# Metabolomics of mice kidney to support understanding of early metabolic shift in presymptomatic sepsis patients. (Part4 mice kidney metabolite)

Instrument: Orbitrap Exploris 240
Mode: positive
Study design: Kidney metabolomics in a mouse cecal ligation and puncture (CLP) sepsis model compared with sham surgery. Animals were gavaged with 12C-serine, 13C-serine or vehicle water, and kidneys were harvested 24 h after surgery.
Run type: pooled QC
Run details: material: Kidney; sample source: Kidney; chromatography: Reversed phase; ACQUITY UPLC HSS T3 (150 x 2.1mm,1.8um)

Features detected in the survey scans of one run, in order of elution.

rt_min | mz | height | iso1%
6.90 | 332.218 | 4.2e5 | -
6.90 | 678.557 | 3.8e5 | -
6.90 | 95.085 | 3.2e5 | -
6.90 | 678.156 | 3.1e5 | -
6.90 | 703.583 | 2.7e5 | -
6.91 | 530.355 | 1.6e6 | -
6.91 | 331.163 | 1.1e6 | -
6.91 | 456.282 | 9.8e5 | -
6.91 | 756.399 | 7.8e5 | 96
6.91 | 472.256 | 3.3e5 | -
6.91 | 185.165 | 3.0e5 | -
6.92 | 686.722 | 1.4e6 | 125
6.92 | 652.828 | 1.3e6 | 66
6.92 | 784.753 | 1.1e6 | 130
6.92 | 636.312 | 9.0e5 | -
6.92 | 72.081 | 5.9e5 | -
6.92 | 696.437 | 5.6e5 | -
6.92 | 283.142 | 4.8e5 | -
6.92 | 425.237 | 4.5e5 | -
6.92 | 624.352 | 3.9e5 | -
6.92 | 753.908 | 3.9e5 | 96
6.92 | 753.656 | 3.6e5 | 105
6.92 | 731.378 | 3.1e5 | -
6.93 | 650.349 | 1.7e6 | 32
6.93 | 619.328 | 1.3e6 | 86
6.93 | 628.368 | 1.2e6 | -
6.93 | 619.577 | 1.2e6 | -
6.93 | 537.293 | 1.1e6 | 55
6.93 | 825.432 | 7.1e5 | 112
6.93 | 572.330 | 7.1e5 | 70
6.93 | 340.163 | 7.1e5 | -
6.93 | 717.150 | 5.6e5 | -
6.93 | 407.229 | 5.4e5 | -
6.93 | 831.794 | 5.3e5 | -
6.93 | 717.402 | 5.1e5 | -
6.93 | 842.630 | 4.9e5 | -
6.93 | 842.831 | 4.2e5 | -
6.93 | 656.354 | 3.9e5 | -
6.93 | 856.841 | 3.8e5 | -
6.93 | 578.376 | 3.7e5 | -
